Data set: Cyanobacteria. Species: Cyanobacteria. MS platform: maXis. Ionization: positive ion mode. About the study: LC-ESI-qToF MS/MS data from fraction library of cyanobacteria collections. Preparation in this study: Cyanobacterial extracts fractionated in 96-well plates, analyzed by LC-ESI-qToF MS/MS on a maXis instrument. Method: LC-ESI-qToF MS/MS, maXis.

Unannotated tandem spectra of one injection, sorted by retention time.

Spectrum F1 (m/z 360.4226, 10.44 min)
90.9783 14.3
135.0986 15.3
156.0739 16.3
158.9632 66.1
206.9663 12.1
224.9472 13.0
226.9501 100.0
227.9532 15.3
256.1133 14.7
312.8698 13.4
319.2281 13.7
357.7752 16.6
358.3708 14.0

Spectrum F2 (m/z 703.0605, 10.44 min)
158.9613 15.4
172.0064 9.3
226.9483 100.0
227.9482 7.9
252.8716 8.5
288.9182 8.7
294.9508 8.1
295.8608 8.5
321.8614 9.1
361.3244 12.0
362.9306 17.1
363.9379 10.2
365.2718 8.5
377.9479 8.9
410.2736 8.5
420.8957 11.4
430.9141 37.4
486.8769 7.9
498.8968 7.9
517.3564 9.3
519.4138 7.9
566.9011 15.7

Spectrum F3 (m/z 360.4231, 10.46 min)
58.9426 36.9
90.9743 35.2
115.9659 41.8
120.8450 30.3
152.0935 43.5
158.9624 100.0
179.8673 35.2
226.9489 96.7
227.9537 28.7
268.1963 35.2
268.8813 46.7
276.7908 38.5
303.3182 35.2
305.1825 49.2
340.3471 37.7
357.3152 49.2
358.3581 28.7

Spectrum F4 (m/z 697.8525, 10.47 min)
71.0774 3.0
158.9637 4.6
226.9501 15.7
280.1386 3.7
354.2631 3.4
360.1915 3.5
360.2769 4.4
360.3229 100.0
361.3263 21.4
362.3268 5.0
362.9195 4.4
430.9072 8.7
492.8799 4.9
498.8839 5.1
498.9148 3.2
563.8566 3.3
566.8920 6.5
580.9653 3.2
657.0488 3.4
686.6693 3.1

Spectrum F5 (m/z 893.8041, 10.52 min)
147.1180 9.3
215.9756 8.3
226.9500 15.8
313.2710 8.5
361.9279 9.3
362.9224 11.8
414.2618 9.9
520.3027 9.3
521.3247 8.5
539.2401 100.0
540.2416 19.5
541.2661 8.9
556.2554 10.7
592.2702 14.8
615.2592 11.8
623.8495 9.3
660.8049 8.9
693.8604 18.9
759.5474 10.3
760.8425 8.7
871.5517 10.1
891.6233 8.5

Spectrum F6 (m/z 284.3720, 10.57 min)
148.1067 52.2
204.8637 59.7
220.9951 74.6
237.1802 100.0
245.8778 53.7
257.9089 82.1
260.8514 62.7
266.2830 64.2
282.2701 37.3

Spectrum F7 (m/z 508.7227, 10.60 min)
106.9636 45.7
160.9900 46.7
184.8906 47.8
185.8906 43.5
226.9497 47.8
230.9201 45.7
247.2373 43.5
256.3020 54.4
279.1001 52.2
289.7942 47.8
301.1347 53.3
312.8724 48.9
316.7924 56.6
360.2706 55.5
378.3415 57.6
397.2195 52.2
413.2529 66.3
467.3448 100.0
468.3571 63.1
474.2967 44.6
506.5381 54.4
507.1924 44.6

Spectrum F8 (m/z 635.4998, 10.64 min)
158.9631 21.2
226.9485 56.7
294.9354 13.4
362.9234 68.0
430.9094 78.8
433.2376 10.1
447.2137 9.1
459.2192 12.4
460.2174 14.7
461.2317 22.2
487.2453 9.5
498.8996 14.5
517.2623 12.7
519.2357 9.5
533.2529 12.1
561.2823 100.0
562.2850 55.9
563.2969 32.7
564.3004 22.9
569.3726 9.3
608.3021 12.5
633.4164 22.5

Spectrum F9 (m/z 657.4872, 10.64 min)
179.0827 34.6
184.8907 38.3
203.9070 30.1
206.1012 32.3
226.9476 91.0
228.0220 39.1
242.9211 32.3
244.1356 33.8
259.9193 30.8
320.8640 51.9
321.8630 61.6
346.7906 33.8
456.8377 76.7
485.2416 39.8
522.8217 30.1
524.8284 36.1
525.8237 31.6
539.2325 100.0
541.2216 34.6
583.2593 30.8
591.4730 30.1
655.6543 30.8

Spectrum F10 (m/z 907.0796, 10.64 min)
158.9630 21.2
226.9490 100.0
294.9344 9.6
335.1045 11.0
362.9150 29.2
422.9617 9.6
498.9021 19.0
522.5943 10.6
555.2316 10.6
581.2146 10.6
587.2570 18.8
613.2536 15.5
625.3045 13.3
626.2874 11.2
631.2472 59.2
632.2593 10.0
634.8699 15.7
669.4658 11.4
770.8570 12.4
838.8399 10.8
903.5398 9.6
903.5868 10.0

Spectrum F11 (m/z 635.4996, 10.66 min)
158.9624 27.2
226.9499 77.1
294.9411 11.0
362.9273 100.0
363.7177 9.0
363.9274 19.7
382.2309 9.6
430.9142 88.4
431.9205 9.6
433.2491 9.9
447.2239 12.4
460.2213 10.7
498.9048 51.3
499.8930 11.6
533.2653 12.0
561.2891 45.9
562.2864 23.8
563.3016 36.5
564.3015 12.4
607.2962 9.4
633.4187 32.5
633.4642 27.3

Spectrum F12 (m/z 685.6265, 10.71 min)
132.9847 26.6
158.9628 36.5
208.9597 22.9
226.9503 100.0
227.9540 34.9
304.2604 29.2
314.2880 27.6
362.9180 30.7
430.1590 24.5
430.9232 27.6
446.8838 27.1
448.9225 23.9
481.4213 22.9
486.8340 23.4
489.0762 26.0
551.3154 25.0
574.8193 23.4
577.0308 22.9
596.3763 27.1
624.8851 22.9
670.4235 26.0
683.4505 41.1

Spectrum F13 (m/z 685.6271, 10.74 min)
107.9642 23.0
158.9614 64.8
209.1329 28.1
226.9493 100.0
228.9581 25.0
230.9289 24.5
232.8808 25.0
242.9444 24.5
265.1052 25.0
279.1298 29.6
311.2935 23.5
336.9294 27.6
379.1042 24.5
407.1295 29.6
409.1158 23.5
498.9063 25.0
549.6453 23.5
600.4191 25.5
600.8777 23.5
638.3523 32.7
642.4673 28.1
681.4524 23.5

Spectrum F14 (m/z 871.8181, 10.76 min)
158.9650 3.4
226.9479 15.9
324.8741 4.3
329.2412 3.5
362.9271 6.3
430.9141 9.1
441.2960 18.0
442.2982 6.7
451.3736 4.8
498.8966 6.8
533.2545 43.3
534.2579 20.3
535.2554 6.7
561.2460 4.0
566.8912 4.6
592.2664 32.1
593.2734 100.0
594.2772 35.4
595.2786 8.8
596.2926 5.4
702.8695 3.8
867.6187 3.5

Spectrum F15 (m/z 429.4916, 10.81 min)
123.1087 5.4
129.0665 5.7
130.0520 5.3
145.0630 5.0
158.9607 12.9
159.8628 5.7
161.0932 5.8
162.1483 6.4
163.1154 5.0
165.1552 5.7
175.1087 6.6
199.1449 6.2
200.1420 5.3
203.1805 5.4
226.9504 100.0
227.9521 5.7
277.1975 6.2
343.2936 6.4
360.3190 8.8
362.9241 6.1
369.3131 5.8
386.2207 5.8

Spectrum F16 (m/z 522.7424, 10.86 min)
185.1094 24.8
226.9487 56.9
236.1202 22.9
270.3126 36.2
271.3167 39.9
320.8629 100.0
363.7915 25.2
386.9445 27.1
388.8488 58.2
420.9872 22.5
441.2940 33.0
442.3003 23.9
454.8463 25.2
456.8344 33.0
459.1009 24.3
480.5173 32.1
481.0246 25.7
481.5239 42.6
504.3264 23.4
512.2506 23.4
520.3709 28.9
520.5763 72.5

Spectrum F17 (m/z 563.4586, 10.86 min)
158.9621 56.2
226.9493 100.0
294.9365 37.0
362.9235 89.6
430.9115 43.2
433.2015 32.5
433.2362 20.1
434.1976 14.7
434.2381 18.9
435.2539 74.0
436.2562 18.4
447.2141 41.5
448.2182 22.3
461.2273 34.5
462.2316 30.0
489.2518 14.7
507.2735 20.3
534.2628 15.5
535.2715 39.6
536.2690 35.0
536.3108 16.7
537.2695 28.2

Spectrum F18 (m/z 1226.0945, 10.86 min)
161.1032 3.8
221.0259 3.4
226.9476 7.3
362.9274 6.5
430.9123 6.9
480.7758 5.1
506.3666 3.3
542.8066 4.2
563.2983 100.0
564.3005 36.7
565.3030 14.2
566.3072 4.2
567.8696 3.5
587.3034 3.5
628.8426 3.5
845.4211 4.0
881.5925 5.1
990.3765 3.5
1061.7700 3.9
1118.8287 3.7
1123.7139 3.4
1208.7007 3.3

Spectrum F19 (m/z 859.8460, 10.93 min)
158.9638 5.2
184.8850 8.6
225.1105 5.2
226.9488 16.0
234.1825 5.7
255.1321 5.6
294.9393 5.7
297.9205 6.3
315.1532 9.8
316.1524 6.4
320.8641 6.9
388.8560 6.0
438.4965 8.9
441.2940 100.0
442.2991 47.6
444.3087 5.8
498.8977 5.0
522.5803 5.2
566.8890 5.9
628.8334 5.4
660.7939 5.6
676.8566 5.2

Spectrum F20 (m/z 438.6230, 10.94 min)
156.8076 84.3
157.0045 80.4
161.9838 68.6
186.8794 92.2
202.9876 70.6
226.9507 76.4
228.2809 82.3
304.9698 98.0
315.1541 76.4
320.0060 76.4
327.8867 98.0
371.1568 78.4
383.2502 72.5
388.2420 78.4
389.7179 90.2
421.3957 66.7
436.3951 94.1
436.4741 100.0

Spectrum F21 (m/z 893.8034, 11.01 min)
159.0011 4.9
226.9753 17.3
252.9050 4.8
271.0103 5.1
274.1419 5.0
289.1556 6.5
356.3016 4.9
435.9407 5.1
473.3784 5.6
510.1258 4.9
538.3024 12.3
539.2994 100.0
540.3027 19.2
541.3126 9.1
551.3243 5.2
592.3329 6.7
592.4554 4.9
593.3289 7.4
609.3219 8.5
770.8065 6.0
889.6880 5.0
890.6736 13.4

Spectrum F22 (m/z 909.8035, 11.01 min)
226.7392 11.8
226.9751 100.0
362.9680 43.2
368.0361 9.2
430.9613 37.5
431.9603 15.1
435.9865 9.8
437.2133 9.2
441.3443 10.6
492.4568 10.8
498.9684 12.6
537.2803 16.5
573.3255 11.2
582.2782 11.4
587.3179 10.4
599.2867 11.2
631.3237 51.1
632.3317 23.2
634.9523 19.3
702.9421 12.2
770.9286 15.5
906.9232 12.0

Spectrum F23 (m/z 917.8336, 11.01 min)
158.9788 10.4
226.9742 34.3
227.9757 12.6
261.1664 10.6
263.9400 10.2
306.9222 10.2
362.9693 19.2
441.3503 21.2
457.3206 12.9
498.9590 11.5
551.3215 100.0
552.3232 39.1
553.3322 14.0
554.3613 10.4
556.8508 10.4
563.2994 10.4
579.3060 15.3
592.8672 10.6
639.3529 28.4
640.3607 12.9
650.8904 11.3
673.3635 11.7

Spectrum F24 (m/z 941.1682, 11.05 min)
158.9997 8.2
227.0019 20.0
279.2929 5.1
327.2588 4.9
336.9950 4.7
363.0109 6.4
365.0034 4.9
421.9131 4.7
426.8913 6.7
431.0196 6.3
432.0135 5.5
462.8945 4.9
497.3496 4.7
522.7128 100.0
523.6119 5.3
523.7141 30.1
524.7224 7.8
557.3806 10.3
567.0132 8.2
578.4843 6.2
703.0471 5.8
771.0287 7.8

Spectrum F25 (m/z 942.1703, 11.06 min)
158.9751 11.9
226.9759 33.3
266.0084 10.3
277.1636 9.0
371.2177 8.9
430.9532 11.7
522.6557 100.0
523.6587 58.3
524.3463 9.6
524.6650 20.2
574.3055 10.5
586.4562 8.9
617.4387 8.9
638.9594 9.2
643.3087 8.7
655.6399 9.0
658.9568 10.1
662.3404 12.8
702.9310 9.2
832.8182 9.2
872.9295 9.9
939.6686 10.5

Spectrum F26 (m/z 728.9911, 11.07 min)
158.9808 17.5
215.0911 7.3
226.9766 13.5
227.9797 6.8
242.9484 6.5
311.2963 15.2
362.9624 6.8
383.2050 6.7
430.9670 8.4
450.3560 6.8
481.3474 8.2
488.8614 7.6
498.9379 7.1
524.8826 8.2
592.8727 8.5
602.1285 6.7
685.2099 7.8
685.5146 100.0
686.5157 59.2
687.5192 10.1
725.6368 7.1
725.8942 7.3

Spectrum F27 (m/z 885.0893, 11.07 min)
158.9811 11.0
226.9749 17.7
294.9720 8.1
362.9644 11.9
441.3478 8.3
531.2971 13.6
536.2966 8.6
548.3032 12.9
549.3143 42.5
550.3198 19.6
551.3312 8.8
558.2999 11.3
559.3006 15.3
575.3411 7.1
591.3255 60.9
592.3320 40.7
593.3361 7.9
608.3303 46.8
609.3388 100.0
610.3445 56.7
611.3469 14.6
869.6472 10.3

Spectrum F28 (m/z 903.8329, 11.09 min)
158.9625 14.0
226.9487 100.0
249.1645 9.5
294.9344 16.1
337.9372 10.9
419.1140 11.4
430.9099 11.6
441.2940 19.6
481.5473 10.9
485.3549 9.7
498.8936 10.4
565.2573 13.1
566.8958 10.6
581.2126 16.8
606.2822 11.4
608.2784 11.1
624.2680 18.0
631.2550 30.1
634.8715 15.7
702.8670 17.7
770.8511 22.8
838.8275 10.4

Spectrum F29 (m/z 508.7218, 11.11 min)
158.9629 23.3
184.8883 12.7
257.2627 11.1
258.2756 12.7
270.3114 12.2
294.9420 14.4
297.2400 13.9
306.8856 17.7
315.1617 14.4
327.0107 15.8
330.8079 11.6
412.0263 11.4
439.1465 19.9
440.2775 13.0
441.2952 100.0
441.9036 11.6
442.2964 44.1
473.2681 14.1
505.3275 11.9
506.2943 13.0
506.5182 21.6
506.5541 13.6

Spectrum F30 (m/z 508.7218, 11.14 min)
158.9583 9.1
168.0351 8.7
226.9443 16.5
249.1339 7.8
256.2637 10.3
256.3002 9.9
290.9096 8.9
347.7965 8.0
351.9101 8.2
358.7720 7.6
372.1723 7.6
388.8344 8.0
429.3515 7.8
441.2951 100.0
442.2957 20.2
442.3568 9.5
452.8033 7.6
453.8033 11.3
467.1582 8.7
469.3719 8.0
505.4004 7.8
506.4659 8.0

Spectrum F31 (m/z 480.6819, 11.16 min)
140.9503 6.8
210.2220 8.1
228.2280 8.8
229.2378 7.5
256.2640 10.0
258.2632 7.8
284.2938 7.5
287.3187 8.1
294.3241 6.6
297.0483 8.9
316.1967 5.7
325.3218 5.8
342.9691 8.3
413.2788 6.8
440.3241 7.4
440.5246 6.6
441.2967 100.0
442.2509 7.4
442.2995 40.4
443.3045 10.6
478.2394 6.1
478.7836 6.9

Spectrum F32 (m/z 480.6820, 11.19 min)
226.9420 4.5
256.2566 10.7
276.0387 5.9
281.9126 5.0
298.3015 5.4
313.7875 5.5
315.1587 5.4
349.7993 4.5
350.6635 5.6
366.8995 4.6
386.0992 7.4
397.0874 4.7
415.9345 4.7
419.8159 5.6
439.2596 5.1
439.3504 5.1
441.2945 100.0
442.2956 21.3
443.3053 5.4
444.7620 5.2
464.4769 4.9
478.2795 5.5

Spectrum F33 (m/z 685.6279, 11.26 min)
149.0207 20.9
158.9597 33.8
201.0578 24.3
226.9482 100.0
235.1282 19.5
260.7090 24.3
264.1281 29.5
267.1141 23.8
272.1273 24.7
286.2566 20.9
304.2569 20.0
352.8356 22.4
362.9259 40.9
379.9153 34.8
441.2905 20.0
495.9623 23.3
600.2418 20.9
603.5916 21.4
611.5193 22.4
615.6161 21.9
667.4019 27.6
683.5194 22.8

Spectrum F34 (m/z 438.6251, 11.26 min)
158.9755 43.0
233.0685 41.9
242.2839 47.7
255.2841 40.7
258.8997 47.7
315.1503 100.0
352.7870 41.9
355.8966 41.9
371.1643 33.7
388.2724 52.3
402.3594 51.2
428.1181 41.9
436.5104 46.5

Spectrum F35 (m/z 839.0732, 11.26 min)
85.9611 8.2
158.9616 32.8
200.9534 8.0
226.9487 100.0
227.9530 9.9
246.9704 8.5
267.0978 7.8
362.6721 8.2
362.9245 20.3
363.9391 9.4
392.7955 10.2
430.9209 29.5
432.9283 8.9
456.8727 8.0
457.2812 7.8
498.8972 11.1
566.8899 39.7
568.8844 9.7
572.8408 9.2
634.8633 30.6
702.8583 24.8
837.5505 15.5

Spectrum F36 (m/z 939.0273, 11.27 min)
226.9471 56.7
276.3427 8.0
277.1837 8.2
286.1421 8.2
294.9372 12.7
362.9298 17.1
420.8805 9.6
430.9184 9.4
447.9026 8.0
522.5941 100.0
523.6035 26.3
524.5939 12.0
566.8976 7.5
567.2810 9.2
574.2475 7.7
629.4908 12.2
630.0253 9.1
634.8740 14.8
662.2672 7.7
703.8864 12.6
770.8499 15.4
802.7720 7.5

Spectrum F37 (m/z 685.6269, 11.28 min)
158.9608 20.3
180.0662 18.9
184.8812 18.1
200.9527 18.5
216.9165 18.1
226.9485 100.0
264.1243 24.2
268.3182 20.7
282.2759 20.7
362.9229 27.8
401.9152 19.4
430.9212 28.6
508.3594 19.8
575.2663 19.4
615.7772 20.3
616.4589 26.4
638.8765 22.5
639.9838 19.4
650.4354 20.3
682.4638 20.3
683.4275 25.6
684.1110 19.8

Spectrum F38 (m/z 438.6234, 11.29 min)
215.0970 77.6
242.2744 48.3
249.2487 75.9
254.8669 72.4
259.1263 100.0
268.2139 60.3
285.2934 62.1
321.8531 69.0
322.8516 74.2
343.3620 62.1
371.1112 82.7
388.2633 69.0
414.0272 65.5
430.7771 69.0
436.2411 51.8
436.4758 74.2

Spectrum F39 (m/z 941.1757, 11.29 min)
119.0567 10.9
158.9585 13.6
226.9483 65.8
245.9229 11.6
362.9276 11.6
364.9107 9.5
391.8954 9.8
430.9122 17.3
441.3000 12.4
522.5917 100.0
523.5980 46.2
566.8782 16.0
573.2432 17.3
601.2205 9.1
629.2371 14.2
634.8578 9.3
661.2477 13.6
662.2576 17.3
702.8610 13.8
770.8574 12.5
838.8332 13.6
939.5638 14.2

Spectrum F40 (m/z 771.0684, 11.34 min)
158.9609 24.4
219.1007 8.6
226.9506 100.0
226.9892 8.1
235.1271 9.2
336.9906 8.1
362.9252 16.7
398.2223 9.0
430.9110 18.9
437.1969 7.9
441.2867 8.3
443.3065 9.9
498.8990 45.0
532.8593 7.7
566.8836 23.3
595.9247 11.8
634.8713 13.5
635.8869 9.4
702.5865 9.4
702.8472 19.1
767.8152 8.4
769.5093 8.3

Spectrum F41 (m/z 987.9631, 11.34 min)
158.9602 8.6
218.9180 6.5
226.9484 18.1
228.9523 7.4
240.0848 6.2
280.9709 6.8
362.9243 6.0
388.8414 6.0
425.7536 6.2
430.9114 11.6
438.4919 12.0
441.2956 100.0
442.2961 33.3
442.3801 7.0
443.2961 14.1
569.3802 52.4
570.3807 28.6
571.3755 7.7
607.2418 7.3
691.3056 6.2
715.8266 8.8
985.7399 6.4

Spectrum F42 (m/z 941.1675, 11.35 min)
226.9504 49.3
227.9546 9.6
294.9330 8.7
335.2173 11.8
349.8624 8.7
362.9380 15.0
402.8508 8.7
477.3210 9.4
499.3947 9.1
522.5925 100.0
523.6023 29.7
542.2127 8.5
566.8831 15.6
569.3756 11.0
573.2360 18.3
575.2510 10.2
661.2650 12.1
671.1609 8.9
702.8632 10.6
770.8564 10.6
873.7555 9.8
939.5640 33.3

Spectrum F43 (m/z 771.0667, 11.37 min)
158.9613 32.1
160.9666 6.8
226.9490 100.0
227.9501 9.4
362.9270 8.8
363.9428 6.1
399.2314 6.4
430.9078 36.5
498.8936 23.2
522.6036 5.6
566.8917 27.9
569.3675 7.3
573.7507 5.8
586.3478 5.8
611.5288 5.6
634.8712 8.0
634.9342 9.6
702.8675 7.3
706.6351 5.9
711.6467 6.2
717.9896 5.9
723.5735 5.8

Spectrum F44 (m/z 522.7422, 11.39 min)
184.8848 40.5
204.2504 28.9
216.2166 26.6
226.9488 43.9
252.8778 28.9
270.2781 23.7
270.3156 100.0
271.3088 22.5
311.3164 28.9
320.8586 26.0
385.1326 30.1
385.2146 25.4
388.8471 37.0
395.2401 29.5
451.9713 24.9
455.3245 29.5
498.1088 23.1
516.4784 33.0
517.5328 23.1
520.1078 23.7
520.1898 26.6
521.2205 23.7

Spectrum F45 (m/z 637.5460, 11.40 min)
158.9603 19.8
202.0689 6.6
226.9478 45.3
253.1194 5.7
283.2567 5.4
294.9492 7.1
320.8559 6.4
362.9209 24.6
363.9154 13.1
382.2282 5.6
430.9067 16.7
457.2424 11.8
498.8987 10.0
526.8610 5.4
569.3115 5.4
569.3737 100.0
570.3806 42.3
570.5411 6.1
571.3848 21.5
576.0261 5.7
588.3823 7.0
634.4095 11.7

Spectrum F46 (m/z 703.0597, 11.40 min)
91.0933 10.1
158.9604 43.0
226.9492 75.7
227.9511 19.1
289.0949 9.5
290.0974 9.9
345.1201 9.1
362.9216 46.9
430.9096 100.0
432.9113 17.0
498.8420 16.0
498.8972 32.4
499.9584 11.4
563.2529 9.5
566.8942 14.6
569.3757 75.9
570.3790 19.1
571.3810 8.7
634.8683 9.1
663.4736 9.1
669.9569 12.8
700.4445 13.4

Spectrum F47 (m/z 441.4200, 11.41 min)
164.8308 8.6
189.0132 9.0
280.9516 9.0
304.9699 10.1
315.1617 8.8
320.8469 9.0
351.8802 8.2
358.9267 9.6
364.8939 8.4
372.1666 9.9
438.5017 100.0
439.2375 11.5
439.3773 9.2
439.5063 65.2

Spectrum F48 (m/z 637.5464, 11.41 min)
158.9617 15.8
226.9483 32.7
277.1879 7.3
294.8711 6.3
315.1752 7.5
336.9221 5.8
345.1329 9.2
362.9261 35.7
363.9337 9.5
430.9134 16.9
431.9155 10.4
449.6790 6.1
457.2650 12.0
458.2498 6.3
498.8974 9.8
568.4072 6.1
569.3807 100.0
570.3810 55.4
571.3867 20.6
589.3948 5.9
634.4208 7.7
634.7096 6.1

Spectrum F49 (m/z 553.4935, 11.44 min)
127.1610 10.1
148.9168 8.2
158.9635 7.4
177.1230 7.6
216.9268 9.0
235.0486 8.2
271.3278 8.0
300.8309 8.6
382.3979 8.4
385.1779 10.5
441.2224 12.7
441.2916 9.2
448.3636 9.4
462.3703 11.7
469.7305 7.6
475.3636 7.8
497.2787 100.0
498.2870 31.8
509.5505 10.1
518.3242 7.6
550.5702 7.8
550.6205 13.6

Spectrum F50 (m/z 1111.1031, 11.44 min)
158.9648 4.1
226.9492 26.4
362.9263 15.2
430.9126 23.2
457.2552 7.7
472.9409 3.3
558.8625 3.3
563.3980 3.2
566.8903 11.5
569.3787 100.0
570.3863 22.3
571.3879 4.8
633.2391 3.5
702.8762 3.8
784.9205 3.4
838.8301 3.8
871.5308 3.6
898.4638 3.4
931.5098 3.6
969.5262 3.4
974.8126 5.1
1067.5295 4.2

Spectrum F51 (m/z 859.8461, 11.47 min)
88.0670 7.9
158.9623 14.2
216.9272 8.1
226.9538 19.9
250.8813 9.1
298.2445 7.7
311.2538 13.6
315.1549 9.8
362.9471 9.6
388.8670 9.1
395.1167 9.4
430.9238 15.2
438.5047 24.0
439.1282 9.3
439.5108 13.8
441.3000 100.0
442.3011 21.5
538.2374 10.0
660.8150 8.1
725.1100 8.5
747.6910 7.9
796.7710 8.5

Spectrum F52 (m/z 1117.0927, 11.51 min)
107.9635 7.6
158.9596 6.4
216.9136 6.7
226.9476 30.3
362.9288 30.9
430.9191 15.3
455.3879 6.1
458.2409 8.9
566.8886 11.4
569.3761 100.0
570.3789 24.3
571.3870 6.5
608.5238 7.7
697.8495 6.1
811.7950 6.4
838.8276 6.1
855.8313 7.0
971.7518 8.7
977.0886 6.1
1002.6491 8.4
1003.6766 6.1
1012.4349 6.1

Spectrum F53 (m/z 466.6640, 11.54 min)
158.9652 45.6
161.9806 51.9
184.8978 62.0
186.8842 44.3
226.9513 100.0
242.2883 41.8
265.0587 54.4
283.0728 57.0
353.3813 55.7
360.8433 72.2
372.6548 50.6
434.2258 49.4
462.3123 48.1
464.2872 44.3
464.5188 45.6

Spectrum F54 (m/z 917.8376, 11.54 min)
226.9495 26.8
242.9207 14.2
293.9785 9.6
362.9227 12.0
439.9931 9.1
447.8979 8.9
494.5634 28.1
496.5685 9.1
498.9116 8.7
551.2631 100.0
552.2681 69.8
553.2744 15.4
554.2741 13.7
569.3804 8.9
579.2597 20.4
608.2658 11.5
639.2809 27.6
640.2676 28.6
641.2845 8.9
830.5707 22.5
858.5477 9.1
885.5718 10.8

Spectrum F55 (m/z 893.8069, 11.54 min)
146.1241 5.5
226.9496 20.0
375.8776 4.8
406.2609 5.4
480.5303 6.0
503.2397 4.9
524.2197 6.1
538.2446 8.6
539.2371 100.0
540.2408 57.6
541.2365 18.6
555.2145 5.6
560.2344 5.0
583.2341 8.6
593.2578 6.6
609.2708 5.6
611.2658 10.6
614.2475 6.6
615.2630 5.8
888.5625 7.4
889.5782 15.3
890.5613 9.8

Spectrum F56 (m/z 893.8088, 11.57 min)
226.9504 7.8
420.3257 5.1
430.9068 4.8
480.5556 5.7
503.2361 4.4
533.2440 7.4
539.2407 100.0
540.2437 23.0
540.3056 4.6
541.2643 5.1
550.2375 5.5
555.2351 5.6
561.2346 8.0
610.2701 7.5
611.2712 8.0
615.2510 7.1
824.7844 4.8
828.7072 4.6
888.5400 6.2
889.5682 15.5
889.6448 6.8
890.5862 13.1

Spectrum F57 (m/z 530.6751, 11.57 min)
129.0031 16.5
133.0973 15.2
158.9642 23.0
175.1072 17.3
226.9504 100.0
230.9284 19.5
261.0436 16.5
282.9495 22.5
289.0315 18.6
380.7987 21.2
420.7828 17.8
422.1762 17.8
430.9068 17.3
451.8330 15.6
468.8063 18.6
495.3246 21.7
496.7963 15.2
527.3113 19.5
528.4261 16.5
528.5516 25.6

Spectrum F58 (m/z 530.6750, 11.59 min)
90.9758 21.4
158.9610 66.8
218.7560 21.9
219.7432 24.1
226.9496 100.0
227.9526 31.5
267.0847 21.9
294.9351 23.5
310.9098 27.3
353.8045 23.0
447.9066 27.8
452.3488 23.0
473.3892 19.2
487.7917 19.8
502.8651 20.9
527.3280 23.5
528.4508 15.0
528.5262 21.9
528.5668 16.6

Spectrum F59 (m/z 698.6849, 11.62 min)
155.0748 8.3
158.9613 24.0
226.9489 100.0
227.9495 9.0
251.1572 12.4
264.1038 9.4
277.1372 15.5
277.1838 9.8
311.2923 12.6
354.8871 9.6
362.9227 10.6
390.8924 8.3
430.9122 71.9
437.1757 9.8
458.4009 8.1
498.8942 42.8
566.8854 39.3
568.8698 9.4
626.5875 9.0
634.8684 15.9
634.9251 10.8
664.5253 8.8

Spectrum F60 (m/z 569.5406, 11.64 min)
158.9607 59.9
178.1436 13.3
226.9501 69.0
227.9646 12.7
228.9423 13.3
228.9639 11.8
293.7297 12.7
294.9397 23.6
298.9787 13.0
362.9242 100.0
365.8590 11.8
430.9147 95.3
431.9298 17.7
437.1883 14.2
441.3096 14.7
446.8963 13.6
456.3495 12.7
496.5696 12.7
498.9003 12.4
530.5197 18.6
531.5393 18.0
533.3415 12.4

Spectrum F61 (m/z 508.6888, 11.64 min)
170.8638 34.8
172.8703 36.3
200.2176 41.7
227.9526 31.1
256.2599 64.4
256.3154 33.3
257.2647 62.9
257.7928 40.1
268.2929 32.6
271.3136 31.8
284.2867 100.0
285.2918 53.8
286.2498 33.3
294.7915 40.9
316.7939 31.1
374.8831 41.7
399.4622 33.3
426.4888 45.5
441.2959 56.0
442.2927 37.1
443.3104 54.5
506.5540 47.7

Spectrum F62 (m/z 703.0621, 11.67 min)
119.0337 9.4
157.0473 7.9
158.9620 38.1
226.9499 100.0
228.9597 9.7
286.3085 8.7
294.9297 9.8
362.9286 14.4
394.2820 8.4
430.8699 8.9
430.9159 50.5
431.0201 9.5
431.9133 10.6
432.9136 12.7
498.9044 29.4
566.8963 10.3
567.8907 11.4
569.3809 17.9
698.9809 9.5
699.2202 8.3
699.4897 23.6
701.2079 10.2

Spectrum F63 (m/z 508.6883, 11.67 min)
158.9662 31.8
166.0881 29.1
243.9376 29.1
244.9427 32.5
256.2620 97.3
256.3023 51.0
284.2938 53.6
285.2943 37.7
302.1790 33.8
306.8887 26.5
314.2566 34.4
316.8246 30.5
318.8080 31.1
321.8072 28.5
362.9328 37.1
371.1651 42.4
441.1655 35.1
441.3000 100.0
442.3083 36.4
471.8019 37.1
490.5498 42.4
507.1480 31.1
